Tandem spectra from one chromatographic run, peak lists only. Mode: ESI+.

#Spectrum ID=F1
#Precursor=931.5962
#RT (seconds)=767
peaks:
931.5856(999)
565.2815(765)
566.2845(459)
567.2754(445)
655.2775(263)
568.2659(217)
653.2954(216)
928.6827(194)
569.2698(192)
595.2580(180)
929.6447(179)
552.2721(174)
844.5842(152)
607.2494(133)
929.6942(131)
637.2684(121)
581.2430(107)
845.5967(107)
567.3413(106)
503.2390(105)
551.2707(105)
505.2169(100)
579.2659(96)
580.2768(95)
622.2876(95)
639.2740(92)
656.2731(89)
495.2582(84)
654.3019(76)
927.6448(73)
485.3750(72)
606.2648(69)
624.2593(67)
654.2532(67)
519.2379(65)
504.2455(65)
//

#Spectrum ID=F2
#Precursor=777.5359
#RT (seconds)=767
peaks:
777.5303(999)
775.5932(121)
775.5333(85)
774.6774(71)
565.3676(67)
774.5529(67)
581.3105(60)
774.5977(59)
395.3225(50)
386.3485(48)
411.3597(46)
391.3678(45)
398.3495(45)
224.1117(44)
479.4349(44)
613.3428(43)
407.3184(41)
111.1167(37)
397.3400(37)
773.5839(36)
146.1191(35)
354.2342(34)
773.5232(30)
775.4198(30)
775.7657(29)
//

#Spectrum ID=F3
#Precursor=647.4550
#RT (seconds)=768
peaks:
647.4490(999)
535.3228(240)
423.1979(111)
146.1191(79)
536.3288(74)
645.4925(74)
537.3356(72)
645.5737(48)
122.0956(44)
644.4575(40)
643.4561(38)
645.4306(34)
644.5417(34)
644.6119(33)
187.1504(32)
193.1933(30)
147.0952(27)
462.2423(27)
424.1983(27)
603.4460(27)
128.1063(25)
592.3860(25)
167.0774(24)
607.4584(24)
149.1356(21)
123.1190(21)
537.1033(21)
425.2092(21)
480.2591(20)
372.2116(20)
178.1667(20)
349.1206(19)
269.1361(19)
537.4167(19)
643.5317(19)
97.0992(18)
//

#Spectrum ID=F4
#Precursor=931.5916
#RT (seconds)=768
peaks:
931.5850(999)
565.2796(490)
566.2831(409)
655.2758(349)
567.2697(317)
568.2650(290)
653.2966(206)
595.2520(186)
607.2569(164)
551.2635(160)
569.2714(160)
623.2547(150)
656.2839(145)
844.5835(144)
928.6665(140)
503.2413(139)
596.2538(126)
638.2728(123)
637.2595(120)
504.2491(95)
927.6582(84)
929.6899(80)
520.2438(78)
605.2360(78)
288.1573(77)
887.6074(76)
425.3731(72)
929.5916(72)
608.2591(71)
579.2598(70)
635.2750(69)
859.5240(69)
135.1179(68)
871.6383(68)
371.1534(67)
657.2697(63)
//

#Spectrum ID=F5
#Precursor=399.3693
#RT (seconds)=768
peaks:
399.3654(999)
397.3486(534)
95.0861(62)
//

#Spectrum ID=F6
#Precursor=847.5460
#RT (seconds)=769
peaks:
432.2281(999)
847.5367(887)
433.2311(294)
414.2158(160)
829.5263(121)
830.5249(103)
566.2457(85)
787.5117(80)
504.2475(61)
565.2411(61)
434.2358(55)
805.5156(53)
844.5461(49)
503.2418(48)
285.1569(46)
831.5291(45)
531.3546(43)
804.5158(43)
786.5051(39)
843.5397(39)
609.3029(37)
511.2668(36)
845.5525(33)
806.5225(32)
521.2543(32)
415.2197(29)
406.2087(27)
255.1464(27)
567.2451(26)
827.5455(26)
573.3649(25)
256.1547(25)
493.2579(24)
532.3562(23)
567.2932(22)
522.2642(21)
//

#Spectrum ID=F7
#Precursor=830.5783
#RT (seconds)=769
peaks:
830.5677(999)
828.5497(213)
719.4722(143)
770.5507(130)
811.5496(127)
334.1667(121)
447.3542(79)
771.5508(77)
786.5460(74)
827.5538(72)
812.5525(71)
399.3650(66)
813.5508(64)
434.3507(63)
828.6741(63)
768.5211(61)
421.3517(56)
436.3684(56)
306.1671(54)
355.0725(54)
261.1659(53)
785.5331(53)
243.1333(52)
316.1535(52)
433.3628(51)
812.4971(49)
146.1163(49)
624.3234(48)
397.3482(47)
658.4242(47)
334.2034(46)
827.6468(46)
533.2626(46)
787.5405(46)
385.3524(44)
277.1010(43)
//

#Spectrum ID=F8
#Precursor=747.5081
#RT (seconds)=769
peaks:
747.4990(999)
709.3784(498)
251.0915(407)
710.3873(227)
745.5409(177)
744.5369(149)
205.0862(143)
575.3516(134)
687.4778(128)
711.3758(124)
252.0933(107)
635.3713(88)
463.2286(87)
223.0956(82)
233.0820(77)
693.3517(68)
269.1036(62)
146.1131(62)
317.1740(60)
133.1024(59)
224.0975(57)
743.5633(55)
207.0954(54)
211.1130(49)
270.1077(46)
147.1213(46)
576.3516(46)
745.7054(45)
403.2029(44)
419.2523(44)
206.0879(42)
636.4020(38)
311.2514(37)
410.0891(37)
244.1702(36)
122.0974(33)
//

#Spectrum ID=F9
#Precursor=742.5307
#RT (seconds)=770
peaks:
742.5230(999)
251.0918(940)
630.3909(380)
205.0894(378)
146.1172(295)
687.4810(217)
632.4106(215)
740.6880(213)
207.1002(173)
738.5179(173)
518.2696(171)
269.0975(169)
463.2334(169)
233.0836(167)
739.5283(150)
575.3568(132)
685.5121(132)
247.8290(130)
572.3819(130)
740.6185(130)
462.2034(123)
502.4790(121)
683.5096(121)
279.1055(119)
317.1677(117)
417.3295(115)
739.6852(115)
597.5116(113)
635.3876(111)
381.2236(107)
206.0827(100)
247.1563(100)
684.5089(100)
325.1275(98)
739.5903(98)
147.1239(94)
//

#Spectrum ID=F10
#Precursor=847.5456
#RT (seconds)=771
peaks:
432.2284(999)
847.5363(776)
433.2311(340)
566.2466(170)
844.5438(145)
565.2404(142)
414.2151(122)
829.5267(121)
503.2427(120)
504.2469(119)
845.5553(106)
830.5279(92)
434.2343(79)
843.5401(67)
415.2194(65)
609.3024(64)
787.5079(63)
522.2573(55)
531.3578(52)
786.5027(50)
804.5181(50)
521.2535(46)
788.5179(43)
805.5202(42)
511.2653(41)
505.2484(41)
567.2488(38)
591.2910(33)
285.1595(32)
256.1565(31)
525.2861(31)
567.3038(29)
831.5293(28)
549.2802(27)
255.1508(27)
388.2029(26)
//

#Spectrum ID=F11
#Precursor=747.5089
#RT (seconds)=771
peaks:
747.5006(999)
251.0913(313)
709.3774(268)
233.0818(160)
710.3836(127)
745.5308(124)
687.4794(111)
744.5359(111)
269.1005(104)
205.0838(94)
575.3524(80)
688.4855(69)
711.3798(60)
252.0950(57)
636.3741(52)
463.2317(50)
635.3719(42)
689.5101(40)
744.6503(40)
743.5129(36)
136.1182(36)
464.2437(36)
495.2906(35)
159.0812(34)
744.6310(33)
146.1158(33)
317.1679(33)
161.0614(32)
206.0878(31)
122.0959(30)
627.4623(28)
304.1699(28)
223.0984(27)
524.2560(27)
633.4296(27)
343.2234(27)
//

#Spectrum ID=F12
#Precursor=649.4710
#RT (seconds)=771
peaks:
649.4631(999)
647.4459(470)
146.1180(250)
213.0781(167)
646.5131(139)
477.3137(128)
185.0756(108)
647.6274(87)
167.0692(84)
535.3226(82)
137.1053(82)
646.6219(82)
537.3482(78)
590.4625(72)
149.0618(71)
122.0969(67)
628.5300(67)
646.5578(62)
150.1291(60)
646.4326(60)
147.1214(57)
479.2506(57)
645.4855(56)
646.4728(54)
333.6961(53)
589.4501(52)
424.1876(50)
234.0440(50)
385.3277(50)
171.1240(48)
425.2067(48)
607.5046(48)
371.2752(47)
608.4834(46)
609.4984(46)
423.1960(45)
//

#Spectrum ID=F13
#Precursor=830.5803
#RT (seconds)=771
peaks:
828.5547(999)
719.4694(631)
352.1721(498)
409.3517(498)
295.1136(381)
288.1579(361)
828.6370(344)
770.5538(341)
771.5629(341)
445.3435(327)
334.1648(317)
544.2979(311)
811.5068(311)
309.1610(307)
827.5413(307)
149.0449(301)
306.1692(301)
421.3519(297)
607.3465(297)
811.5501(291)
720.4594(287)
827.5931(281)
447.3662(274)
433.3431(267)
128.1069(264)
817.5586(264)
335.1650(261)
356.0638(261)
385.3465(247)
435.3752(247)
335.2419(241)
411.3669(230)
422.3555(230)
270.1519(227)
355.0785(227)
828.7036(224)
//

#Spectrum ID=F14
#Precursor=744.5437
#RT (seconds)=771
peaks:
744.5358(999)
251.0911(883)
742.5238(526)
269.1043(458)
687.4799(359)
205.0856(276)
688.4810(240)
223.0956(215)
575.3499(199)
630.3844(197)
146.1171(196)
233.0825(194)
317.1717(187)
553.3799(177)
725.5468(141)
684.5175(132)
302.2253(127)
464.2346(127)
463.2206(126)
685.5167(121)
377.2348(119)
515.3448(117)
262.1440(115)
709.3690(115)
161.0931(108)
573.3895(108)
189.0999(103)
403.2045(101)
742.6600(101)
576.3586(100)
577.3523(97)
263.1485(96)
635.3770(95)
215.0719(94)
742.7710(94)
267.1165(91)
//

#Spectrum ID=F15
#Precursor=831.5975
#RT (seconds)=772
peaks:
831.5893(999)
829.5469(215)
828.5588(173)
719.4690(163)
277.1071(139)
334.1676(109)
817.5632(90)
811.5374(89)
413.3794(82)
295.1206(81)
352.1777(80)
436.3619(79)
770.5496(78)
815.5419(73)
718.4439(70)
146.1147(69)
445.3544(68)
421.3445(66)
720.4666(65)
447.3620(64)
607.3433(61)
449.3853(59)
426.2555(58)
235.1503(57)
285.0920(56)
391.2776(55)
288.1555(55)
173.1286(53)
422.3445(52)
426.3802(52)
494.2889(52)
816.5414(52)
818.5781(52)
335.1722(51)
423.3618(51)
774.5674(51)
//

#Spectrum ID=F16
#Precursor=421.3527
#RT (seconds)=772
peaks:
421.3481(999)
419.3334(748)
135.1176(275)
109.1002(119)
105.0638(89)
363.1548(87)
259.3155(86)
286.1508(82)
130.0935(80)
251.0178(80)
163.1470(70)
107.0865(68)
179.1810(67)
219.2141(67)
123.1174(61)
149.1321(56)
//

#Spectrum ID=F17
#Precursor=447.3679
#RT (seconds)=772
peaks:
447.3640(999)
445.3461(494)
233.2389(76)
391.3759(75)
407.3362(72)
191.1849(71)
162.0603(70)
161.0403(67)
177.1660(60)
189.0753(59)
149.1320(58)
405.3070(54)
395.3698(53)
445.2721(45)
//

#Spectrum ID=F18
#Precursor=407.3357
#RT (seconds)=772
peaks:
407.3326(999)
221.2213(106)
149.1312(72)
405.1763(69)
376.1627(64)
405.3149(50)
405.3792(44)
//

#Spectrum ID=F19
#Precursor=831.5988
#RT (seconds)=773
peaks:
831.5931(999)
829.5629(176)
719.4694(159)
421.3608(103)
445.3487(102)
829.6271(99)
334.1671(90)
411.3664(81)
828.5660(81)
770.5527(76)
285.0982(73)
720.4789(73)
425.3758(69)
277.1056(65)
435.3676(65)
267.0871(63)
385.3565(63)
827.5800(63)
420.3325(61)
817.5627(61)
175.1456(60)
607.3509(59)
409.3527(58)
815.5443(57)
433.3543(56)
771.5441(54)
535.2646(52)
828.4808(52)
146.1149(51)
249.1116(49)
335.1885(49)
155.1035(47)
231.1016(47)
609.3491(47)
221.1180(45)
559.2676(45)
//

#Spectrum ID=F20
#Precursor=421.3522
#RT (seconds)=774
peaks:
421.3501(999)
419.3336(452)
419.2772(116)
135.1196(108)
418.3642(76)
375.2688(73)
139.0252(70)
265.2712(70)
133.1020(69)
163.0532(69)
147.1168(66)
199.0909(64)
205.1938(58)
121.1064(56)
348.1749(54)
176.1524(51)
109.1019(50)
419.1541(49)
419.1966(49)
//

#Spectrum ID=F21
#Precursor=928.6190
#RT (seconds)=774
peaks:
565.2827(999)
566.2871(570)
928.6138(284)
567.2898(260)
551.2663(186)
653.2972(169)
503.2461(157)
607.2529(145)
637.2660(140)
504.2521(118)
845.5742(112)
844.5880(109)
926.6780(108)
655.2758(107)
654.2961(98)
605.2402(94)
857.5194(89)
593.2869(80)
858.5299(78)
872.5356(76)
606.2604(73)
814.5421(70)
652.2925(64)
813.5328(63)
579.2734(61)
547.2337(59)
868.5884(58)
577.2559(57)
344.1949(57)
644.4210(55)
581.2384(54)
925.6053(54)
925.6649(54)
279.1154(52)
323.1148(51)
326.1674(51)
//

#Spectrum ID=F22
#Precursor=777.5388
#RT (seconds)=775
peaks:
777.5309(999)
775.5326(54)
775.5872(28)
733.5093(24)
774.6334(23)
568.3004(21)
567.3011(19)
550.2864(18)
549.2814(18)
749.5411(17)
774.5904(17)
775.7036(17)
494.2574(16)
734.5084(15)
493.2599(14)
146.1170(14)
759.5159(12)
774.4249(11)
397.3502(10)
773.5751(10)
284.1527(10)
751.5380(9)
307.1557(9)
750.5452(9)
411.3682(9)
523.2639(9)
551.2812(9)
748.4796(9)
774.4976(9)
154.0945(9)
217.1240(8)
388.2937(8)
693.4738(8)
277.1794(8)
326.1186(8)
315.1942(8)
//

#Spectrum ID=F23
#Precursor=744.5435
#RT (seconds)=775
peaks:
744.5411(999)
251.0932(455)
233.0825(398)
269.1020(379)
687.4864(292)
684.5181(285)
742.5127(220)
741.5200(210)
575.3579(193)
515.3374(176)
742.7192(175)
146.1145(174)
635.3821(164)
572.3828(162)
159.0780(147)
308.1493(143)
688.4760(137)
741.5718(133)
215.0755(132)
627.4739(129)
291.1449(113)
205.0864(111)
309.1596(111)
223.0950(110)
290.1372(107)
576.3524(103)
234.0831(98)
252.0925(98)
512.3679(96)
200.1069(92)
632.4130(91)
351.1098(87)
636.5185(87)
709.3698(87)
280.1562(85)
573.4011(85)
//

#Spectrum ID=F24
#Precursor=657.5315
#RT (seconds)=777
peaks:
657.5239(999)
146.1169(773)
655.4862(474)
654.5087(424)
225.1400(248)
655.6118(245)
654.4515(217)
654.5461(212)
437.2141(205)
225.0766(197)
615.4311(193)
549.3477(176)
636.4445(171)
654.5971(164)
124.0890(152)
337.1992(142)
244.0869(140)
638.5869(140)
227.1528(137)
243.1122(137)
642.5215(128)
550.3340(123)
655.4031(120)
655.3491(118)
623.5322(106)
179.0676(104)
601.4036(104)
136.1104(99)
643.5295(99)
653.5739(96)
271.1416(91)
283.1481(91)
346.2256(91)
533.3208(91)
622.5805(91)
//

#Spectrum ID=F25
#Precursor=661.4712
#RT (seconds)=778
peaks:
661.4645(999)
659.4728(165)
225.0764(161)
146.1179(142)
549.3404(138)
659.6200(95)
151.0733(78)
437.2132(76)
658.5369(75)
377.1923(74)
179.0731(72)
659.5619(68)
658.6279(66)
122.0958(57)
489.3141(51)
550.3379(49)
601.4463(47)
659.5164(47)
419.2026(47)
658.5046(46)
490.3225(46)
226.0815(44)
207.0647(38)
618.4787(38)
197.0802(35)
439.2271(33)
128.1038(33)
657.5287(32)
95.0872(31)
177.0825(31)
407.2395(31)
438.2209(31)
325.0881(29)
419.3565(29)
658.4240(29)
133.1118(27)
//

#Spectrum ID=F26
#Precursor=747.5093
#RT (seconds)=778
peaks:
747.5012(999)
744.5372(879)
745.5463(641)
251.0910(457)
146.1180(263)
252.0900(181)
709.3812(155)
684.5168(154)
290.1399(147)
632.4044(143)
205.0888(129)
252.1848(128)
128.1087(123)
308.1544(118)
189.0882(110)
223.0960(107)
262.1368(107)
361.2215(97)
133.1003(96)
572.3971(96)
743.5355(93)
233.0778(92)
635.3802(92)
143.0875(89)
686.8063(89)
331.2307(88)
213.0887(82)
743.6797(81)
226.1587(80)
158.1022(78)
263.1501(78)
687.4752(77)
515.3186(74)
633.4164(74)
244.1363(69)
253.1088(67)
//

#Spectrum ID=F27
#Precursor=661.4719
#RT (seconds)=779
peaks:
661.4656(999)
549.3419(228)
225.0760(181)
489.3173(139)
601.4468(97)
179.0708(84)
659.4764(81)
550.3450(80)
377.1933(75)
658.5085(65)
207.0642(56)
602.4481(49)
146.1180(48)
659.4909(47)
437.2174(46)
658.6392(40)
197.0809(25)
189.0562(25)
419.2022(23)
122.0969(22)
226.0808(22)
265.0726(22)
659.6462(21)
659.4182(21)
490.3172(21)
603.4514(20)
331.2639(20)
161.0586(19)
657.6155(19)
150.1283(18)
305.1723(18)
227.0814(18)
604.4553(18)
331.1874(17)
546.3834(17)
438.2152(17)
//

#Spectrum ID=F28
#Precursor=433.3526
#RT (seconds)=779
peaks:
433.3486(999)
431.3310(254)
177.1675(136)
151.0583(121)
386.3540(67)
430.3176(63)
177.0695(57)
135.1203(53)
430.3701(52)
385.3438(48)
//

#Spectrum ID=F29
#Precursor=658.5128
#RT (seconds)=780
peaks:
225.0764(999)
601.4438(514)
207.0652(453)
549.3395(329)
179.0716(288)
489.3167(287)
656.4855(259)
377.1978(228)
490.3246(212)
437.2180(197)
550.3445(168)
197.0817(161)
161.0603(156)
546.3771(155)
226.0793(152)
434.2539(126)
219.1368(110)
656.6028(105)
146.1196(99)
655.5023(98)
655.6081(92)
243.0860(91)
109.0995(86)
189.0528(84)
639.5294(82)
435.2650(81)
467.3382(81)
545.3575(77)
655.4390(76)
325.0895(73)
355.2124(72)
275.1997(71)
389.2546(70)
655.5386(67)
547.3795(66)
133.0624(63)
//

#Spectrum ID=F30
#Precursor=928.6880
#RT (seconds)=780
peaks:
565.2813(999)
566.2896(672)
503.2452(401)
928.6793(268)
653.2985(242)
567.2906(164)
607.2546(132)
504.2523(127)
844.5862(125)
323.1150(123)
621.2773(113)
926.6628(107)
845.5867(102)
593.2849(99)
858.5146(95)
305.1021(89)
654.2977(80)
552.2714(76)
655.2799(74)
551.2665(73)
579.2500(72)
608.2563(68)
609.2853(66)
589.2292(62)
857.5130(60)
606.2654(58)
653.3515(56)
563.2328(55)
504.4389(54)
580.2584(54)
131.0573(52)
493.2651(51)
815.5541(50)
362.1618(49)
871.6143(49)
539.2910(49)
//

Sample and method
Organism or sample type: Cyanobacteria
Acquired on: maXis
Preparation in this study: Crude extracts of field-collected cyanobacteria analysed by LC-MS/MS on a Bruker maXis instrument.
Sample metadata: method: maXis LC-MS/MS; material: field-collected marine cyanobacteria crude extract
Data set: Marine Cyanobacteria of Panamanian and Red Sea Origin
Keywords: cyanobacteria
